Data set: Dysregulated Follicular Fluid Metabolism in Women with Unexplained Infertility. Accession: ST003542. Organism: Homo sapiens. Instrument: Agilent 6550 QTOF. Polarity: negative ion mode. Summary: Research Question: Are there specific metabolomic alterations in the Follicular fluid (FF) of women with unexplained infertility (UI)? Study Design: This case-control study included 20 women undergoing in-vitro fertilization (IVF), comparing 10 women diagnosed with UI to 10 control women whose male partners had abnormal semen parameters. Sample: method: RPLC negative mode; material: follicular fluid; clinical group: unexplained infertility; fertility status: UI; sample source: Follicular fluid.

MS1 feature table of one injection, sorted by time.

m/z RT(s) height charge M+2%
146.9827 282 7.8e2 - -
412.9943 282 6.6e2 - -
424.9943 282 6.3e2 - -
200.1236 282 5.8e2 - -
234.9896 282 5.7e2 - -
383.0112 282 5.5e2 - -
118.9896 282 4.4e2 - -
182.8577 282 4.3e2 - -
191.0111 282 4.0e2 - -
480.9947 282 3.8e2 - -
407.1986 283 3.8e3 1 -
324.9848 283 1.3e3 - -
306.9924 283 1.1e3 - -
378.9934 283 9.7e2 - -
316.9884 283 8.3e2 - -
376.9880 283 6.9e2 - -
241.0043 283 6.2e2 - -
289.0037 283 6.1e2 - -
140.9478 283 5.9e2 - -
206.9796 283 5.0e2 - -
469.0035 283 4.9e2 - -
177.0275 283 4.7e2 - -
280.9775 284 1.3e3 - -
258.8135 284 1.1e3 - -
338.9828 284 9.1e2 - -
280.9954 284 8.2e2 - -
234.9954 284 6.7e2 - -
330.1716 284 4.7e2 - -
202.8239 284 3.8e2 - -
236.8948 284 3.1e2 - -
259.8104 285 4.2e3 - -
304.9771 285 1.3e3 - -
159.8517 285 9.9e2 - -
234.9252 285 5.1e2 - -
411.2288 285 4.2e2 - -
447.0844 285 3.9e2 - -
431.2204 285 3.7e2 - -
172.8361 287 3.6e3 - -
193.0823 287 1.4e3 - -
284.9887 287 9.7e2 - -
372.1088 287 9.2e2 - -
334.9889 287 8.9e2 - -
374.9873 287 8.5e2 - -
251.0874 287 8.3e2 - -
645.1497 287 8.2e2 - -
380.9900 287 8.0e2 - -
258.9140 287 7.9e2 - -
182.9509 287 7.1e2 - -
440.9932 287 6.9e2 - -
444.2152 287 6.0e2 - -
170.8676 287 5.5e2 - -
458.9827 287 5.3e2 - -
210.8357 287 5.1e2 - -
403.1996 287 4.3e2 - -
194.0798 287 3.9e2 - -
369.0299 287 3.9e2 - -
316.9831 290 1.2e3 - -
266.7980 290 5.6e2 - -
177.0873 290 3.9e2 - -
322.9873 292 1.1e3 - -
370.9852 292 8.8e2 - -
172.9224 292 8.7e2 - -
416.9903 292 8.1e2 - -
152.9920 292 6.9e2 - -
410.9889 292 6.7e2 - -
159.8734 292 6.0e2 - -
219.0004 292 5.9e2 - -
209.0800 292 5.0e2 - -
132.9878 292 4.5e2 - -
266.8433 292 4.5e2 - -
444.9940 292 4.4e2 - -
330.9830 293 1.2e3 - -
338.9868 293 1.1e3 - -
422.9974 293 1.0e3 - -
162.9965 293 9.7e2 - -
170.9415 293 8.2e2 - -
186.9936 293 8.0e2 - -
355.0130 293 7.7e2 - -
228.1561 293 7.0e2 - -
196.9811 293 6.4e2 - -
294.1679 293 6.4e2 - -
353.0413 293 6.3e2 - -
103.9166 293 6.3e2 - -
360.2307 293 5.6e2 - -
455.0023 293 5.0e2 - -
236.9888 294 1.1e3 - -
338.9927 294 1.1e3 - -
306.9899 294 1.1e3 - -
294.9815 294 9.6e2 - -
401.1859 294 9.4e2 - -
178.9853 294 9.1e2 - -
132.9180 294 7.2e2 - -
472.9928 294 5.6e2 - -
126.8990 294 5.6e2 - -
325.1597 294 5.2e2 - -
137.0202 294 4.6e2 - -
370.1201 294 3.9e2 - -
498.9908 294 3.6e2 - -
346.9880 295 1.3e3 - -
158.9160 295 7.6e2 - -
